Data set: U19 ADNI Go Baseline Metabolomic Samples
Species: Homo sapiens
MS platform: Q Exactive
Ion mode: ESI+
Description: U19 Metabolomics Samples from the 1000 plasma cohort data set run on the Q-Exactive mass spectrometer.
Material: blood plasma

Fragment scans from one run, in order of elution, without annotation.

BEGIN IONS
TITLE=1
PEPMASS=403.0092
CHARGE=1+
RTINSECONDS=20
62.919 4
87.977 7
90.109 4
96.943 4
105.962 5
127.073 7
132.987 30
139.073 18
154.969 5
159.028 11
178.869 5
184.869 4
212.999 69
214.002 5
226.045 11
234.981 100
236.998 73
END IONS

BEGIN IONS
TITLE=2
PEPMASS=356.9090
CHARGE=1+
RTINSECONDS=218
80.948 14
82.945 5
83.065 5
89.026 4
90.977 100
93.011 5
93.965 4
96.922 5
105.964 5
110.010 4
160.994 6
164.921 10
190.776 5
216.797 5
218.771 5
220.934 56
234.820 5
238.954 5
286.059 7
288.922 28
350.023 5
END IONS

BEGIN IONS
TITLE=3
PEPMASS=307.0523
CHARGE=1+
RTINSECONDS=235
55.979 2
80.948 5
82.056 2
89.012 2
90.977 17
182.053 3
193.859 2
263.062 22
264.066 4
300.760 3
307.052 100
END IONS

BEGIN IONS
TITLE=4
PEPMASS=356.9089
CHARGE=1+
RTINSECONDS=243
68.899 4
80.948 8
82.945 6
90.977 100
96.922 8
105.943 5
164.921 5
180.040 4
220.934 69
288.138 5
288.921 24
308.820 5
348.713 6
END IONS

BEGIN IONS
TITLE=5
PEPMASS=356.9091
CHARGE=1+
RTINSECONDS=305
72.984 4
80.948 17
82.945 4
90.977 100
91.885 4
111.132 4
122.955 4
138.134 4
155.051 4
158.964 5
220.934 59
288.921 23
352.696 5
END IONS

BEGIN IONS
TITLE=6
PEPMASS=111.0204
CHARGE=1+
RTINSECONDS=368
54.912 3
70.066 7
84.081 3
87.004 100
88.005 35
89.002 27
96.010 16
97.010 30
98.008 13
98.098 3
END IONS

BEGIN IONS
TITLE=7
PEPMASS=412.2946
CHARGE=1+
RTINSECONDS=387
64.978 2
80.948 16
82.945 9
90.977 30
158.964 5
166.068 2
208.890 3
216.923 5
218.919 3
226.951 5
365.841 2
375.369 2
376.318 100
377.321 21
378.322 4
412.295 4
END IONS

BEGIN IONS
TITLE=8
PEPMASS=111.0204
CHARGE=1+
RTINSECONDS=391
57.981 3
69.045 4
69.071 3
70.029 6
70.066 6
71.101 3
77.999 7
79.000 4
83.061 4
87.004 100
88.005 65
89.002 24
95.984 4
96.010 15
97.010 48
98.008 18
END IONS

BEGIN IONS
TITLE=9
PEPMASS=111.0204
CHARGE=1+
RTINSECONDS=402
62.962 3
70.029 4
70.066 13
75.960 3
77.999 10
83.061 6
87.004 100
88.005 81
89.002 28
90.948 3
93.045 5
96.010 11
97.010 37
98.008 29
END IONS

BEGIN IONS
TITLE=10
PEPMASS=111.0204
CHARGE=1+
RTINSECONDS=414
59.061 4
69.045 7
70.029 5
70.066 17
79.000 6
83.061 9
87.004 81
87.119 3
88.005 100
89.002 43
93.045 6
96.010 15
97.010 55
98.008 27
END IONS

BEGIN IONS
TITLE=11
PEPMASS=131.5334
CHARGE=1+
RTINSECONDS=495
78.999 3
88.005 100
89.002 46
90.001 2
97.010 51
98.008 25
100.014 5
111.020 5
115.964 42
116.972 5
117.960 18
118.967 2
END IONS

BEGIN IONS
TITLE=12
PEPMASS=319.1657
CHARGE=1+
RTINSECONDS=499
77.891 2
90.977 19
171.061 2
184.889 11
232.251 2
252.877 3
254.880 2
255.880 2
256.844 2
272.893 6
273.890 5
274.855 5
278.139 3
278.896 2
296.906 4
319.166 100
END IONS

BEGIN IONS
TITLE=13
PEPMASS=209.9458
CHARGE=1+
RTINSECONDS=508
64.017 16
80.948 14
84.960 100
85.964 22
86.956 9
86.964 7
88.953 27
102.971 18
106.964 6
118.035 7
125.986 11
126.990 8
128.019 12
143.997 27
144.982 7
145.000 18
146.030 81
147.025 13
147.030 8
151.039 21
164.041 12
192.102 10
END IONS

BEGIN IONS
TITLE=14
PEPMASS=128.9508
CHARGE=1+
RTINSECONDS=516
77.999 9
86.007 6
87.004 100
96.010 12
111.969 5
113.964 74
END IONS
